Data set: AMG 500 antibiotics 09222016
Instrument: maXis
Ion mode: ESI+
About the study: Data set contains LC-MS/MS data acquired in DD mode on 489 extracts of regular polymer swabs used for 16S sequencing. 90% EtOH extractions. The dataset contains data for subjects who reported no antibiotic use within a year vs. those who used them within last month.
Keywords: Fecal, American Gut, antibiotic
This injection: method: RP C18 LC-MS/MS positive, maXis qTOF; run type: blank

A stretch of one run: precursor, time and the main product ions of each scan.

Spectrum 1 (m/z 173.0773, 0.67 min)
84.9605 | 100
102.9743 | 11
126.9979 | 8
130.9670 | 12
131.9505 | 4
133.9809 | 8
138.9892 | 8
142.9862 | 11
143.9724 | 7
143.9939 | 6
151.0165 | 8
154.9628 | 10
156.9645 | 9
162.0068 | 32
167.9539 | 10
173.0759 | 69

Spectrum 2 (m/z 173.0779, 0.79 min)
84.9589 | 100
91.0525 | 9
102.9687 | 11
110.9755 | 7
111.0843 | 10
120.9792 | 6
122.0183 | 22
125.9854 | 20
129.9388 | 6
130.9079 | 10
130.9668 | 8
132.0006 | 3
132.9492 | 8
134.9381 | 7
140.1040 | 8
142.9806 | 10
143.9960 | 12
145.0012 | 10
150.0158 | 23
151.0134 | 6
155.9717 | 5
161.9994 | 9
168.9211 | 8
173.0771 | 56

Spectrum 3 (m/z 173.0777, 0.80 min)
84.9604 | 100
102.9700 | 35
122.0140 | 8
125.9790 | 9
126.9741 | 5
128.0168 | 7
131.9313 | 8
143.9958 | 21
146.9942 | 8
150.0127 | 22
154.9648 | 11
155.0750 | 5
162.0024 | 21
167.9922 | 8
173.0784 | 38

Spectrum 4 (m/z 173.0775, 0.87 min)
84.9595 | 100
102.9716 | 13
104.0079 | 11
108.9884 | 14
110.1000 | 16
126.9687 | 13
126.9853 | 14
128.0179 | 13
133.9527 | 13
138.9842 | 10
140.9485 | 8
143.9960 | 10
145.0000 | 6
148.9774 | 10
149.9306 | 13
150.0147 | 21
162.0071 | 13
173.0746 | 43

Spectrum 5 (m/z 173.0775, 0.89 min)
84.9600 | 100
99.0434 | 9
102.9702 | 37
125.9596 | 10
125.9851 | 16
128.1091 | 7
131.9275 | 10
131.9478 | 7
132.9030 | 6
133.9763 | 14
140.9498 | 6
143.9999 | 15
148.9716 | 12
149.9410 | 13
150.0165 | 25
154.9657 | 6
162.0082 | 17
173.0758 | 23

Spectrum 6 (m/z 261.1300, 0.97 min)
165.0469 | 10
178.9750 | 22
180.9472 | 14
200.9469 | 15
218.8606 | 14
218.9635 | 5
232.9718 | 14
250.8724 | 10
253.8608 | 13
254.9583 | 9
255.8787 | 14
259.1101 | 15
261.1283 | 100

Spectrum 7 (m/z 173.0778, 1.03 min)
84.9600 | 92
102.9695 | 13
109.0988 | 10
130.9666 | 12
133.9803 | 31
143.9987 | 11
150.0133 | 33
153.9589 | 5
167.9390 | 12
173.0800 | 100

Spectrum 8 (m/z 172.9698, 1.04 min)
84.9595 | 100
102.9708 | 29
113.0597 | 5
120.9797 | 11
125.9844 | 25
128.9890 | 5
131.9298 | 10
138.9319 | 9
138.9893 | 8
143.9943 | 3
151.9921 | 9
152.9822 | 5
162.0132 | 8
167.9482 | 4

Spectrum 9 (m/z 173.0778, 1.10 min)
84.9615 | 100
102.9714 | 20
122.0181 | 11
125.9869 | 19
126.9685 | 15
128.0189 | 12
131.9312 | 18
132.0006 | 17
132.9017 | 13
138.9436 | 5
143.9948 | 37
145.9811 | 14
149.9559 | 12
150.0100 | 44
150.9948 | 10
154.9407 | 14
173.0782 | 55

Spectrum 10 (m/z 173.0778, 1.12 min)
84.9589 | 100
102.9692 | 8
120.9794 | 18
121.9832 | 10
122.9841 | 9
131.0656 | 10
131.9311 | 11
142.9825 | 21
143.9988 | 10
162.0002 | 10
173.0764 | 15

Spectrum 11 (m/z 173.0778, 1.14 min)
78.9852 | 7
84.9593 | 73
88.0123 | 8
89.9561 | 9
102.9695 | 34
112.9418 | 5
116.9933 | 7
120.9772 | 6
125.9851 | 20
130.9660 | 5
143.9823 | 10
149.9425 | 9
149.9633 | 7
150.0121 | 5
155.9739 | 8
162.0078 | 26
173.0760 | 100

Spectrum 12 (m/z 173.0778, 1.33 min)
84.9594 | 100
85.9427 | 14
88.9518 | 14
102.9694 | 36
110.9809 | 17
120.9805 | 9
125.9864 | 24
132.0032 | 18
133.9819 | 23
141.9458 | 17
143.9943 | 28
149.9397 | 44
150.0095 | 17
153.9634 | 14
155.9729 | 15
173.0777 | 84

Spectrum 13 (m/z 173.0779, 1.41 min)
84.9590 | 100
99.0439 | 11
132.0889 | 7
133.9780 | 11
144.9757 | 5
148.9818 | 14
149.9583 | 10
150.0098 | 20
152.9470 | 8
167.9670 | 5
173.0756 | 40

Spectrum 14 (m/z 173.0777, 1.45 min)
80.9932 | 9
84.9595 | 100
87.0436 | 7
102.9721 | 10
107.9486 | 5
109.0641 | 7
110.0076 | 7
120.9682 | 7
122.0155 | 10
125.9597 | 9
125.9862 | 39
126.9723 | 7
131.9488 | 10
132.0049 | 11
133.9789 | 8
142.9843 | 22
143.9948 | 7
145.1729 | 5
150.0152 | 26
155.9771 | 10
156.9300 | 7
162.0027 | 11
166.9881 | 8
173.0792 | 85

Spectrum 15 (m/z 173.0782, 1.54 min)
84.9601 | 100
102.9723 | 7
125.9582 | 7
125.9876 | 19
126.9687 | 7
132.9085 | 10
142.9848 | 9
148.9796 | 7
149.9585 | 13
154.9413 | 25
155.9795 | 16
156.9723 | 19
162.0070 | 22
173.0759 | 54

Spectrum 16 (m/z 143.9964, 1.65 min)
84.9590 | 100
102.9716 | 12
117.9782 | 12
118.9678 | 9
120.9789 | 5
125.9851 | 21
143.9930 | 18

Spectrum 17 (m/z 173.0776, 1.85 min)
84.9595 | 100
95.0886 | 9
102.9713 | 23
109.0651 | 12
110.9796 | 6
125.9884 | 14
133.9784 | 7
143.9941 | 7
146.9953 | 6
149.9544 | 7
158.9619 | 9
167.9534 | 5
173.0795 | 42

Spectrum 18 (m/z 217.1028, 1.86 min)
120.9686 | 13
128.9821 | 9
153.9546 | 11
162.0054 | 10
172.9375 | 3
174.9771 | 14
176.9338 | 9
183.0175 | 8
189.9447 | 4
215.0881 | 12
217.1037 | 100

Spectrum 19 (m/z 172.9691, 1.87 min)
84.9596 | 100
102.9690 | 13
120.9773 | 4
126.9729 | 7
130.9646 | 8
131.9513 | 7
136.9330 | 9
141.9453 | 6
142.9834 | 11
143.9928 | 24
150.0148 | 12
154.9673 | 6

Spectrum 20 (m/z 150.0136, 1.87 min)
84.9578 | 39
102.9704 | 12
104.0043 | 13
132.0055 | 22
150.0127 | 100

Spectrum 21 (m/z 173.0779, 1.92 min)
84.9600 | 100
85.9639 | 5
93.9763 | 7
102.9693 | 14
107.9510 | 7
120.9708 | 10
125.9843 | 7
133.9772 | 8
136.9438 | 7
138.9926 | 6
142.9887 | 19
143.9935 | 18
144.8145 | 4
148.9699 | 9
154.9736 | 6
162.0048 | 6
163.0149 | 9
173.0785 | 26

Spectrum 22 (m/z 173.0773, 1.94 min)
84.9591 | 100
111.0136 | 13
120.9801 | 11
126.9724 | 11
131.9320 | 11
132.9587 | 9
143.9923 | 27
149.0203 | 6
150.0094 | 18
162.0061 | 28
173.0795 | 44

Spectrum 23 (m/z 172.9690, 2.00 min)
84.9592 | 100
102.9706 | 6
104.0128 | 9
125.9931 | 8
133.9794 | 6
134.9474 | 8
137.0790 | 4
141.0116 | 7
143.9940 | 9
148.9927 | 7
149.1550 | 3
149.1966 | 4
154.9402 | 5
162.0061 | 30
168.9647 | 7

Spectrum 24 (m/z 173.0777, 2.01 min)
84.9593 | 100
96.9882 | 6
102.9697 | 6
120.9777 | 10
132.0068 | 16
133.9775 | 13
136.9733 | 11
142.9836 | 17
143.9940 | 10
144.9951 | 8
173.0798 | 59

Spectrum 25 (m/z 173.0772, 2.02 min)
84.9606 | 100
102.9710 | 30
125.9845 | 19
138.9907 | 13
143.9996 | 11
148.9733 | 17
162.0067 | 8
162.0642 | 5
173.0765 | 66

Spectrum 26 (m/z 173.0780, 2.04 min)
84.9590 | 100
99.0031 | 13
102.9680 | 33
125.9856 | 15
133.9784 | 8
137.9619 | 13
142.9845 | 19
143.9946 | 19
150.0132 | 21
152.9506 | 9
162.0040 | 33
163.0121 | 7
173.0794 | 72

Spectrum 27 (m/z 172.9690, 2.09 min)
84.9597 | 100
102.9696 | 23
120.9795 | 9
122.0196 | 8
125.9536 | 3
132.0060 | 11
142.9841 | 10
143.9984 | 21
149.9416 | 7
150.0151 | 5
154.9613 | 8
162.0103 | 16
166.9898 | 8

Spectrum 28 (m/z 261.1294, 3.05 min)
181.0658 | 11
200.7966 | 15
200.9576 | 5
207.0602 | 10
216.8673 | 10
221.0715 | 12
231.2537 | 9
239.9197 | 10
249.9391 | 8
253.9366 | 8
254.9626 | 8
259.1113 | 19
261.1271 | 100

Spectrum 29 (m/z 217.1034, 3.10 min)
130.0666 | 4
158.9117 | 5
169.9442 | 8
172.9547 | 8
183.0169 | 6
198.1607 | 12
198.1887 | 5
199.0716 | 7
217.1040 | 100

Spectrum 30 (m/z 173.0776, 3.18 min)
132.0005 | 15
150.0150 | 27
150.4299 | 5
173.0779 | 100

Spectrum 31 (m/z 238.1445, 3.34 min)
109.0621 | 6
136.1140 | 10
149.0778 | 9
178.1222 | 27
192.0768 | 10
195.0695 | 13
204.9512 | 10
210.9171 | 11
213.9211 | 6
231.9500 | 17
238.1410 | 100

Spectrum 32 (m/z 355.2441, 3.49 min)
90.9763 | 13
113.0028 | 12
133.1010 | 10
177.1612 | 8
227.8830 | 8
240.9174 | 5
293.1435 | 9
310.9099 | 10
312.0334 | 10
318.2430 | 6
355.2418 | 100

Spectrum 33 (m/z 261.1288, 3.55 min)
77.0414 | 17
151.9393 | 16
192.9764 | 5
241.2699 | 11
259.2855 | 15
261.1316 | 100

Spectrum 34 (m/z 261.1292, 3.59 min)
154.1227 | 11
158.9100 | 7
185.0179 | 13
254.9507 | 9
259.2758 | 11
261.1288 | 100

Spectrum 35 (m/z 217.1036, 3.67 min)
92.9007 | 10
151.9349 | 14
161.9637 | 6
169.9472 | 5
183.2358 | 12
212.0020 | 18
217.1026 | 100

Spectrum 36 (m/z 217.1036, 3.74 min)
131.0594 | 9
156.1708 | 7
176.0865 | 8
190.9663 | 10
206.0314 | 5
217.1051 | 100

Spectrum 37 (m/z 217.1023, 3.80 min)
169.9831 | 7
171.0055 | 6
184.9869 | 6
190.2132 | 6
217.1011 | 100

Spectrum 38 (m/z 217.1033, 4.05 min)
92.9068 | 7
123.0831 | 10
133.1000 | 10
145.8951 | 9
169.9448 | 6
174.8998 | 6
217.1011 | 100

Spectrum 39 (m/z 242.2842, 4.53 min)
155.1802 | 5
162.0430 | 6
185.0809 | 5
201.0968 | 4
201.1833 | 6
239.2214 | 2
242.2820 | 100

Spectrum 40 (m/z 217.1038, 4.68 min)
154.9286 | 8
174.0981 | 11
176.1238 | 8
184.9094 | 10
194.0376 | 5
217.1028 | 100

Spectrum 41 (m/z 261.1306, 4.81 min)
169.9467 | 12
195.9754 | 10
218.9247 | 7
253.0860 | 11
253.9445 | 9
261.1317 | 100

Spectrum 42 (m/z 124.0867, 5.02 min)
83.0615 | 13
124.0861 | 100

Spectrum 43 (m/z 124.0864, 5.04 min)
83.0606 | 13
92.8363 | 11
124.0864 | 100

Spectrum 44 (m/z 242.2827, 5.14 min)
182.1260 | 9
182.1502 | 5
242.2817 | 100

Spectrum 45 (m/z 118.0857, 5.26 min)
104.9413 | 18
118.0861 | 100

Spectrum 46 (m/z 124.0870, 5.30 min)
83.0615 | 14
124.0874 | 100

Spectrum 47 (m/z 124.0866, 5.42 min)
123.0918 | 18
124.0858 | 100

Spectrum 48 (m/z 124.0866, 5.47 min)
107.0625 | 11
124.0866 | 100

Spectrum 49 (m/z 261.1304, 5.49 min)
109.1021 | 10
178.8859 | 5
181.1530 | 9
198.9328 | 7
240.2195 | 10
243.1665 | 7
254.9570 | 7
261.1281 | 100

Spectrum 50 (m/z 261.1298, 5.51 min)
111.0456 | 6
161.0826 | 8
244.1365 | 5
259.1066 | 7
261.1276 | 100

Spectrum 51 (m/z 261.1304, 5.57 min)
83.0863 | 10
244.1005 | 5
261.1303 | 100
